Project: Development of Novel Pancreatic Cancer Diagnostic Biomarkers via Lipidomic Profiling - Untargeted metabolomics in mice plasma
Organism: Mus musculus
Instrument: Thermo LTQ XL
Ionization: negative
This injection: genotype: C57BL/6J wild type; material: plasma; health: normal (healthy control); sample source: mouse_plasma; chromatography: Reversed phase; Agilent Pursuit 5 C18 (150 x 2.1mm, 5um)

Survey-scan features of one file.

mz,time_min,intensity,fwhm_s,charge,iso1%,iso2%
885.549,5.72,1.3e5,6,-,-,-
168.988,5.72,1.1e5,74,-,-,-
115.305,5.74,1.2e5,5,-,-,-
425.397,5.74,8.9e4,24,-,-,-
352.319,5.76,1.8e6,5,1,23,-
487.332,5.77,1.1e6,6,1,29,-
338.304,5.81,1.2e6,5,1,21,-
473.317,5.81,7.6e5,4,1,27,-
531.358,5.81,2.0e5,5,1,34,-
145.937,5.81,8.8e4,5,-,-,-
433.323,5.81,7.5e4,3,-,-,-
396.345,5.82,1.7e5,4,-,-,-
115.310,5.82,1.0e5,5,-,-,-
285.241,5.86,5.0e4,12,-,-,-
369.335,5.87,5.3e4,4,-,-,-
250.143,5.87,4.8e4,3,-,-,-
299.257,5.89,5.5e4,18,-,-,-
257.210,5.89,4.9e4,10,-,-,-
229.179,5.89,4.2e4,4,-,-,-
93.397,5.91,5.8e4,5,-,-,-
115.306,5.92,8.7e4,5,-,-,-
719.581,5.94,2.2e5,6,1,45,26
398.307,5.94,1.5e5,5,-,-,-
139.006,5.94,5.8e4,14,-,-,-
533.320,5.95,6.2e4,4,-,-,-
729.608,5.96,1.9e5,6,1,48,-
778.562,5.96,1.1e5,5,-,-,-
145.935,5.97,8.0e4,7,-,-,-
699.611,5.98,8.1e4,5,-,-,-
709.640,5.99,5.1e4,3,-,-,-
115.304,6.00,9.4e4,5,-,-,-
77.198,6.00,4.9e4,6,-,-,-
248.959,6.03,4.9e4,12,-,-,-
366.335,6.04,5.3e5,5,1,23,-
501.348,6.04,4.3e5,5,1,31,-
93.398,6.04,6.0e4,6,-,-,-
549.348,6.06,1.9e5,5,1,36,-
414.335,6.07,3.5e5,5,1,26,-
112.985,6.07,1.8e5,31,-,-,-
229.179,6.07,4.8e4,4,-,-,-
643.550,6.08,2.5e5,5,1,43,29
653.579,6.08,2.4e5,6,1,48,-
257.210,6.13,4.5e4,3,-,-,-
447.338,6.14,8.9e4,4,-,-,-
145.932,6.14,6.0e4,3,-,-,-
115.303,6.14,5.7e4,6,-,-,-
380.351,6.15,1.2e6,6,1,24,-
515.364,6.15,8.3e5,5,1,34,-
398.307,6.15,3.2e5,5,1,22,-
533.320,6.15,1.5e5,4,-,-,-
745.544,6.16,7.7e4,7,-,-,-
550.351,6.17,6.4e4,5,-,-,-
414.335,6.18,3.5e5,6,1,30,-
370.345,6.19,1.4e5,5,-,-,-
467.318,6.22,5.1e4,13,-,-,-
366.335,6.27,4.0e5,5,1,25,-
501.348,6.27,3.3e5,5,1,32,-
145.935,6.28,4.8e4,15,-,-,-
77.189,6.28,4.1e4,8,-,-,-
93.398,6.28,3.9e4,6,-,-,-
760.553,6.33,5.2e4,3,-,-,-
397.366,6.33,4.3e4,7,-,-,-
299.257,6.33,4.0e4,13,-,-,-
201.148,6.33,3.2e4,6,-,-,-
313.273,6.33,3.2e4,5,-,-,-
173.117,6.34,5.5e4,16,-,-,-
411.381,6.34,4.2e4,11,-,-,-
257.210,6.34,4.2e4,9,-,-,-
229.179,6.34,4.1e4,13,-,-,-
243.195,6.34,3.7e4,13,-,-,-
187.133,6.34,3.4e4,8,-,-,-
327.288,6.34,3.4e4,5,-,-,-
285.241,6.35,4.1e4,12,-,-,-
425.397,6.35,3.0e4,7,-,-,-
380.351,6.44,2.1e6,6,1,26,3
515.364,6.44,1.4e6,6,1,33,5
336.361,6.45,5.2e4,5,-,-,-
471.375,6.45,4.1e4,5,-,-,-
600.516,6.47,6.6e4,5,-,-,-
800.539,6.49,8.0e4,8,1,45,-
744.558,6.49,7.4e4,6,-,-,-
239.066,6.54,4.1e4,19,-,-,-
192.972,6.54,3.4e4,16,-,-,-
850.554,6.54,3.2e4,2,-,-,-
138.019,6.54,3.1e4,22,-,-,-
172.966,6.55,2.4e5,38,-,-,-
115.301,6.56,4.5e4,13,-,-,-
243.195,6.56,2.5e4,4,-,-,-
285.242,6.56,2.5e4,4,-,-,-
257.210,6.58,2.2e4,8,-,-,-
827.557,6.61,3.2e4,4,-,-,-
229.024,6.64,2.1e4,6,-,-,-
186.981,6.66,1.2e5,28,-,-,-
250.143,6.66,7.7e4,57,-,-,-
826.554,6.66,6.3e4,7,-,-,-
174.961,6.67,9.6e4,11,-,-,-
423.300,6.67,4.1e4,5,-,-,-
206.987,6.67,3.4e4,5,-,-,-
487.405,6.67,1.9e4,3,-,-,-
144.951,6.67,1.8e4,3,-,-,-
